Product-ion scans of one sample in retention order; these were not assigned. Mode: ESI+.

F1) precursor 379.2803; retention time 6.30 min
mz,intensity
379.281,100
261.111,14
377.266,5
109.105,4
363.310,3
377.219,3
360.203,2
360.252,2
361.194,2
377.300,2
121.039,2
377.339,2
262.115,2
238.147,2
207.177,2
228.162,2
263.242,2
319.245,2
334.247,2
232.116,1
257.148,1
298.225,1
127.115,1
195.087,1
206.140,1
315.255,1
151.099,1
278.201,1
361.258,1
207.102,1
262.026,1
279.177,1
301.969,1
304.213,1
355.180,1
280.233,1

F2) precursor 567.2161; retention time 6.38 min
mz,intensity
567.217,100
565.343,22
297.240,7
347.110,6
269.140,6
565.258,5
348.113,5
228.230,5
251.159,5
279.227,4
564.345,4
291.240,4
353.272,3
445.164,3
241.206,3
298.259,3
466.276,3
121.060,3
548.351,3
209.120,3
253.137,3
495.218,3
451.228,3
321.278,3
550.318,3
289.213,3
102.041,3
166.131,3
177.113,3
242.093,3
550.411,3
547.341,3
355.289,3
375.307,3
177.090,3
349.284,3

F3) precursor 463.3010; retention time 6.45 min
mz,intensity
463.302,100
461.286,6
377.265,4
177.115,3
133.087,3
163.079,2
277.212,2
247.140,2
293.218,2
283.162,2
172.137,2
445.245,2
179.137,2
321.283,2
377.189,2
457.297,2
364.209,2
294.200,2
230.141,2
292.227,1
111.116,1
170.109,1
319.208,1
106.071,1
440.696,1
372.224,1
168.117,1
203.139,1
85.103,1
189.116,1
273.177,1
429.308,1
169.158,1
428.286,1
88.115,1
109.105,1

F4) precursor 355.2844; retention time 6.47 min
mz,intensity
227.164,100
355.279,90
337.267,49
279.231,48
263.234,21
241.179,20
353.267,17
100.076,17
228.167,14
199.139,12
255.196,11
245.227,11
277.214,9
181.161,9
297.245,9
161.132,8
338.281,8
335.266,8
297.207,8
280.232,8
264.213,7
165.139,7
261.221,6
265.256,6
281.239,5
193.180,5
199.101,5
201.136,5
149.077,5
95.076,5
101.085,5
107.090,5
229.141,5
239.169,5
97.061,5
233.220,5

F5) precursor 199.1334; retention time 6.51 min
mz,intensity
199.131,100
93.070,20
95.082,18
87.048,16
141.127,15
173.130,12
157.125,10

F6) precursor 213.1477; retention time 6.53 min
mz,intensity
213.147,100
109.103,17
155.105,6
173.103,5
93.072,3
91.043,3
111.076,3
158.104,2
107.085,2
173.082,2
119.091,2
93.056,2
138.094,2
137.096,2
156.098,1
121.098,1
113.070,1
174.126,1
95.086,1
150.027,1
167.103,1
155.958,1

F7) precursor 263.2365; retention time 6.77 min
mz,intensity
95.086,100
245.215,65
94.072,59
148.055,54
175.109,44
219.194,42
261.101,41
246.183,38
81.047,38
192.089,38
109.118,36
227.116,34
190.119,24
133.097,18
105.048,11
245.182,9

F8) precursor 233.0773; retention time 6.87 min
mz,intensity
165.134,100
215.178,79
164.074,78
176.093,76

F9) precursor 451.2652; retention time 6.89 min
mz,intensity
451.260,100
449.327,11
449.268,7
161.134,6
431.317,5
413.255,5
173.122,5
436.359,5
261.201,4
435.290,4
435.320,4
223.163,4
293.231,4
221.089,4
137.046,4
179.122,4
168.051,4
157.106,4
159.115,4
234.114,4
275.194,4
214.157,3
416.324,3
200.165,3
225.128,3
277.221,3
189.108,3
221.108,3
434.324,3
157.087,3
307.265,3
416.252,3
240.174,3
199.092,3
339.289,3
435.350,3

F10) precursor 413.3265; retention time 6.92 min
mz,intensity
413.322,100
148.064,8
213.158,8
170.110,6
394.232,6
329.077,6
130.053,6
102.078,6
393.281,6
151.110,6
277.212,5
411.321,5
148.028,5
199.154,5
278.213,5
395.173,5
411.245,4
313.211,4
264.185,4
411.271,4
350.205,4
141.090,4
156.157,4
251.124,4
377.264,4
190.121,4
191.103,4
398.323,4
177.116,4
269.224,4
397.294,4
238.173,4
395.230,4
195.168,4
217.094,4
239.223,4

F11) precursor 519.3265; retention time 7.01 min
mz,intensity
239.087,100
240.081,10
519.327,10
303.229,4
249.145,4
517.337,4
241.104,4
167.106,3
223.099,3
239.139,3
439.331,3
115.081,2
207.073,2
481.370,2
165.084,2
363.223,2
216.087,2
201.136,2
331.187,2
105.033,2
195.130,2
378.243,2
129.080,2
137.097,2
512.866,2
236.186,2
158.108,2
284.112,2
159.112,2
516.402,2
179.084,2
268.224,2
293.209,2
344.248,2
256.085,2
391.200,2

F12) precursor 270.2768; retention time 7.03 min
mz,intensity
229.214,100
270.279,99
247.226,27
211.202,23
200.202,20
123.108,19
125.093,16
230.187,16
156.100,15
214.209,15
107.078,15
93.075,14
89.063,13
190.096,12
193.109,12
253.181,12
200.157,12
95.090,12
200.172,12
149.130,12
210.138,11
251.200,11
225.225,9
247.196,9
230.215,9
109.103,8
169.097,8
234.184,4
212.902,4

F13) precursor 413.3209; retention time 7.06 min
mz,intensity
277.208,100
411.257,76
148.064,68
125.095,63
293.216,48
217.167,46
130.040,45
411.364,42
397.261,40
237.217,36
91.051,36
395.287,36
111.123,35
131.055,33
285.149,32
297.239,32
308.273,31
190.089,30
215.174,30
267.243,30
197.141,29
393.314,29
295.219,29
149.115,28
159.123,28
243.185,28
113.067,28
278.185,28
112.075,27
353.297,27
377.292,27
161.126,26
185.125,26
336.300,25
341.173,25
94.074,24

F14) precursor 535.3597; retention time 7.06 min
mz,intensity
535.354,100
207.135,97
298.137,34
267.155,28
207.106,23
533.348,21
249.146,14
251.125,14
165.090,13
254.109,12
124.054,11
253.098,10
325.192,9
117.080,9
221.123,9
533.245,8
209.131,7
109.101,7
266.154,6
278.228,6
252.130,6
195.097,6
283.142,6
395.254,6
532.392,6
265.140,5
335.219,5
175.134,5
299.146,5
125.090,5
208.138,5
210.157,5
301.210,5
108.075,5
255.100,5
250.147,5

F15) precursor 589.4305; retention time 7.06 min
mz,intensity
589.430,100
587.352,26
295.226,12
257.159,10
337.111,9
277.214,8
587.396,7
93.072,6
279.233,6
243.155,5
189.107,5
234.116,5
265.248,5
409.353,5
293.234,5
573.416,5
211.153,4
237.127,4
141.077,4
235.084,4
419.308,4
256.270,4
586.424,4
237.105,4
261.107,4
412.378,4
187.142,4
199.148,4
207.107,4
379.127,4
191.141,4
234.075,4
307.158,4
357.240,4
399.300,4
157.068,4

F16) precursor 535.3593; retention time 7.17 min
mz,intensity
207.135,100
535.361,83
298.138,36
253.104,36
267.153,31
207.101,30
251.123,27
533.335,26
266.148,20
208.139,14
165.088,13
249.144,11
268.161,9
281.138,7
125.098,5
409.265,5
532.399,5
254.117,5
293.208,5
533.412,5
191.106,5
250.148,4
238.115,4
309.203,4
265.147,4
299.141,4
181.013,4
223.133,4
298.083,4
337.245,4
517.392,3
196.097,3
198.104,3
310.215,3
150.060,3
166.035,3

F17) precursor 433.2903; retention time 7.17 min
mz,intensity
433.291,100
317.204,9
431.278,5
431.304,5
318.215,4
277.221,2
417.261,2
93.064,2
101.066,2
130.083,2
319.246,2
138.016,2
182.082,2
221.073,2
111.118,2
252.196,2
222.163,2
153.138,2
173.119,2
195.099,2
257.251,2
111.080,2
325.126,2
168.144,2
181.116,2
263.193,2
397.248,2
399.354,2
293.170,2
138.122,2
170.029,2
173.079,2
261.154,2
430.242,2
79.058,1
317.157,1

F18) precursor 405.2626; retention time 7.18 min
mz,intensity
405.260,100
303.223,11
304.226,9
403.286,7
403.343,7
261.114,5
167.064,5
361.269,5
371.233,5
173.120,5
386.218,5
192.137,5
149.062,5
107.085,4
261.188,4
387.332,4
275.199,4
403.257,4
109.102,4
299.201,4
331.286,4
387.220,4
261.220,3
195.115,3
306.202,3
344.255,3
239.753,3
280.229,3
386.267,3
208.118,3
385.303,3
304.149,2
327.200,2
261.147,2
303.178,2
292.244,2

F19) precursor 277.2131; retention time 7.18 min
mz,intensity
277.212,100
121.098,60
173.128,40
249.208,25
91.052,22
165.129,21
189.117,20
243.215,20
261.177,18
203.140,16
177.120,13
259.183,11
259.211,9
175.140,9
219.158,7
163.876,5

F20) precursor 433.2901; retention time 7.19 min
mz,intensity
433.291,100
317.208,12
318.216,3
318.199,3
125.095,3
195.144,3
415.354,2
379.216,2
152.072,2
317.255,2
235.095,2
235.179,2
287.263,2
413.274,2
416.364,1
431.307,1
333.194,1
193.094,1
209.126,1
295.242,1
360.229,1
145.078,1
156.139,1
314.170,1
164.106,1
235.145,1
397.153,1
133.100,1
167.080,1
180.092,1
195.081,1
231.101,1
185.137,1
191.068,1
275.202,1
332.273,1

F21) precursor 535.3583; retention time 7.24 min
mz,intensity
535.360,100
207.134,90
249.144,63
298.137,46
251.124,40
207.102,38
533.369,38
165.090,31
208.143,27
532.355,25
533.331,22
267.152,17
421.270,16
409.259,15
321.277,15
325.192,14
124.056,14
233.082,13
495.277,13
253.106,13
227.107,12
395.248,11
163.070,11
349.241,10
367.220,10
237.131,10
381.231,10
217.095,10
250.111,10
220.164,9
308.264,9
295.205,9
246.132,9
263.120,9
208.090,9
361.288,9

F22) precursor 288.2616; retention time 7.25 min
mz,intensity
211.204,100
269.249,48
95.087,14
212.208,10
111.115,7
270.237,6
193.196,6
109.104,5
137.134,4
269.191,4
113.135,4
123.122,3
288.261,3
86.106,3
83.091,2
151.139,2
89.059,2
162.103,2
81.069,2
143.107,2
271.230,2
119.086,2
268.158,2
127.142,2
228.219,2
97.107,2
247.221,2
223.198,1
95.065,1
230.242,1
137.178,1
194.192,1
99.112,1
213.758,1

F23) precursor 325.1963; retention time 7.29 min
mz,intensity
325.198,100
307.266,11
291.259,10
123.079,9
309.276,9
97.083,8
155.105,7
195.139,7
239.104,6
241.205,6
122.098,6
109.066,6
279.182,6
95.083,6
281.195,5
277.205,5
226.140,5
311.226,5
159.109,5
228.156,5
250.137,5
157.120,5
175.101,5
193.133,5
141.086,4
307.184,4
323.307,4
163.093,4
225.166,4
295.234,4
112.083,4
177.164,4
207.140,4
207.215,4
139.001,4
323.228,4

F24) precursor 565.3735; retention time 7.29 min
mz,intensity
565.365,100
435.237,45
545.377,30
562.379,22
563.393,21
563.345,19
546.383,17
207.134,16
517.379,13
547.370,12
527.364,11
285.168,10
229.145,10
211.093,10
321.278,9
323.147,9
277.224,9
295.225,9
267.120,8
562.329,8
246.225,8
436.236,7
267.150,7
518.392,7
368.346,7
230.154,7
268.129,6
338.243,6
351.195,6
518.323,6
237.150,6
377.279,6
295.184,6
284.160,6
325.208,6
261.256,5

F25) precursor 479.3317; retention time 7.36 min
mz,intensity
235.127,100
221.113,81
183.098,45
207.100,32
311.186,30
477.364,28
477.334,28
236.135,25
319.209,25
167.067,24
123.079,23
177.120,22
337.217,21
325.196,21
277.222,20
189.114,19
353.223,19
249.146,19
181.077,18
201.143,17
461.348,15
137.054,14
182.088,13
267.198,13
179.066,12
319.261,11
214.070,11
320.227,11
477.149,11
85.092,10
416.202,10
325.118,10
184.096,10
309.252,10
182.115,9
203.134,9

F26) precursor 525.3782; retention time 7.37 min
mz,intensity
229.144,100
337.273,84
507.376,66
523.356,35
507.335,34
508.361,28
279.216,26
525.386,24
230.153,21
229.101,19
339.283,18
338.285,18
211.132,17
251.231,17
291.195,14
522.370,13
169.162,13
183.135,12
523.288,12
522.318,11
299.252,11
509.368,10
247.163,10
319.270,10
265.142,10
337.200,9
507.292,9
213.154,8
489.361,8
280.232,8
123.088,7
169.080,7
195.146,7
427.318,7
244.200,7
367.250,7

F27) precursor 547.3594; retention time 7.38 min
mz,intensity
547.354,100
239.095,5
233.074,4
337.103,4
545.368,3
545.327,3
209.120,3
545.309,3
529.384,2
267.119,2
251.121,2
217.122,2
531.380,2
267.144,2
545.408,2
267.089,2
269.130,2
207.106,2
207.134,2
235.102,2
268.164,2
133.088,2
337.262,2
359.247,2
211.095,2
276.140,2
378.290,2
213.146,2
245.001,2
293.170,2
225.117,2
234.075,2
249.135,2
459.387,2
155.145,2
319.216,2

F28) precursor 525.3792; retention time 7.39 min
mz,intensity
229.141,100
337.275,75
507.357,41
279.229,28
338.274,25
508.364,19
230.148,19
261.215,15
522.359,15
523.364,14
213.150,14
183.137,13
297.243,11
523.391,11
509.387,10
211.130,10
280.232,10
523.276,10
489.344,10
251.237,10
522.312,8
523.315,8
101.059,8
229.073,7
158.099,7
273.231,7
339.286,7
353.262,7
245.101,7
181.112,6
254.137,6
262.218,6
231.115,6
245.217,6
91.055,6
123.117,6

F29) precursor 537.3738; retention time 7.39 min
mz,intensity
265.138,100
537.369,68
383.244,44
535.364,23
207.133,20
279.159,18
239.120,17
251.124,15
266.148,14
384.240,12
535.302,11
123.079,9
377.239,9
195.099,9
241.144,8
293.209,8
337.269,8
207.095,8
369.204,7
164.085,7
163.078,7
298.137,6
534.376,6
172.031,6
377.276,6
365.239,5
141.130,5
279.223,5
279.098,5
291.205,5
519.358,5
174.129,5
282.246,5
165.053,4
240.103,4
267.126,4

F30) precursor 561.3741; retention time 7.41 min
mz,intensity
561.377,100
267.154,52
249.145,39
207.134,27
335.221,16
207.101,13
298.141,12
251.118,12
268.152,11
266.141,9
559.371,8
250.136,7
501.338,6
502.349,5
501.372,5
325.191,5
252.124,4
249.093,4
265.132,4
558.338,4
208.107,4
269.166,4
336.193,3
165.084,3
558.295,3
335.136,3
148.095,3
336.234,3
163.110,3
225.073,3
277.212,3
283.153,3
123.117,3
545.381,3
251.208,3
558.386,3

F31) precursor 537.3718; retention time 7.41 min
mz,intensity
265.140,100
537.378,45
266.141,28
269.248,21
535.364,15
251.245,12
383.233,10
207.138,7
265.080,6
377.269,6
243.156,6
519.326,6
251.191,5
267.149,5
383.197,5
270.241,5
535.271,5
378.272,4
207.090,4
251.155,4
239.128,4
255.162,4
163.139,4
501.462,4
101.061,4
97.103,4
152.074,4
251.121,3
105.066,3
534.399,3
123.075,3
140.120,3
224.157,3
135.112,3
292.243,3
233.228,3

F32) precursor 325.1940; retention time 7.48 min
mz,intensity
325.197,100
279.226,35
169.121,9
109.099,9
95.083,8
323.262,7
280.235,7
323.093,7
307.199,6
263.168,6
291.251,6
113.100,6
209.151,6
166.096,6
279.186,5
185.114,5
323.309,5
305.220,5
97.102,4
296.265,4
222.012,4
173.121,4
123.043,4
125.080,4
163.122,4
161.115,4
291.189,4
153.125,4
183.134,4
157.094,3
225.112,3
245.219,3
123.113,3
141.122,3
139.112,3
142.140,3

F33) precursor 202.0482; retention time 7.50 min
mz,intensity
202.047,100
175.055,10

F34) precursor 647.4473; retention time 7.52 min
mz,intensity
647.455,100
250.116,71
281.138,58
221.115,42
337.102,40
645.431,38
291.195,31
333.194,30
291.168,29
319.211,24
195.095,23
207.096,21
351.207,21
335.180,18
629.466,17
325.205,17
335.156,16
350.203,16
365.228,15
370.322,15
249.113,14
196.099,14
249.142,14
644.424,14
209.097,13
263.097,13
235.126,13
195.072,12
265.149,12
281.106,12
336.193,12
292.192,11
627.374,10
352.196,10
251.122,10
263.120,10

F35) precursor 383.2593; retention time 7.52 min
mz,intensity
383.257,100
118.088,18
100.074,9
265.255,8
177.165,8
139.076,6
336.330,6
130.057,6
133.106,6
339.259,6
320.303,6
367.297,6
263.242,5
165.130,5
239.135,5
269.168,5
289.168,4
100.062,4
111.111,4
317.285,4
201.079,4
263.220,4
341.166,4
195.129,4
307.235,3
366.294,3
245.215,3
327.292,3
293.212,3
381.119,3
197.095,3
205.161,3
381.341,3
256.246,3
147.114,3
193.198,3

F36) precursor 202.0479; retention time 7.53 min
mz,intensity
202.050,100
95.089,10
161.136,6

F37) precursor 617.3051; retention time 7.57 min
mz,intensity
617.301,100
315.092,15
269.136,13
615.426,11
615.465,10
389.176,8
259.037,7
543.232,5
291.200,5
311.220,5
249.148,5
487.172,5
614.420,5
275.023,4
561.257,4
270.149,4
562.250,4
179.072,4
165.083,4
252.109,4
333.209,4
317.171,4
337.077,3
333.102,3
289.191,3
321.279,3
501.373,3
393.301,3
331.094,3
274.215,3
339.178,3
323.288,3
335.250,3
269.040,3
277.213,3
319.231,3

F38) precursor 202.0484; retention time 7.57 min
mz,intensity
202.048,100
133.962,5

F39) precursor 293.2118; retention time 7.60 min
mz,intensity
277.219,100
277.195,69
223.122,49
159.118,47
275.186,38
177.129,35
259.177,33
96.094,32
259.243,32
79.060,32
257.196,30
129.067,27
193.115,27
179.131,26
191.139,26
257.151,26
291.209,26
189.115,25
206.110,25
99.080,24
241.185,24
207.099,22
135.114,21
93.065,20
137.141,20
195.134,20
277.317,20
223.086,18
207.130,18
239.186,18
278.206,18
263.187,17
175.105,17
111.015,15
174.034,15
188.149,14

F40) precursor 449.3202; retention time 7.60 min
mz,intensity
449.321,100
303.233,9
447.308,7
447.274,6
293.211,5
304.208,5
431.304,4
239.150,4
431.345,3
199.099,3
188.159,3
169.088,3
280.175,3
319.229,3
153.085,3
195.104,3
229.075,3
263.232,3
242.083,3
447.370,2
412.392,2
333.268,2
403.347,2
161.096,2
183.140,2
112.120,2
249.222,2
433.336,2
272.105,2
170.079,2
173.102,2
201.157,2
387.290,2
187.116,2
251.128,2
309.224,2

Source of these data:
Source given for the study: environmental samples
Mass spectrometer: maXis
Treatment: cadaver decomposition
Setting: semi-arid steppe facility
Material: soil swab near human cadaver
Method: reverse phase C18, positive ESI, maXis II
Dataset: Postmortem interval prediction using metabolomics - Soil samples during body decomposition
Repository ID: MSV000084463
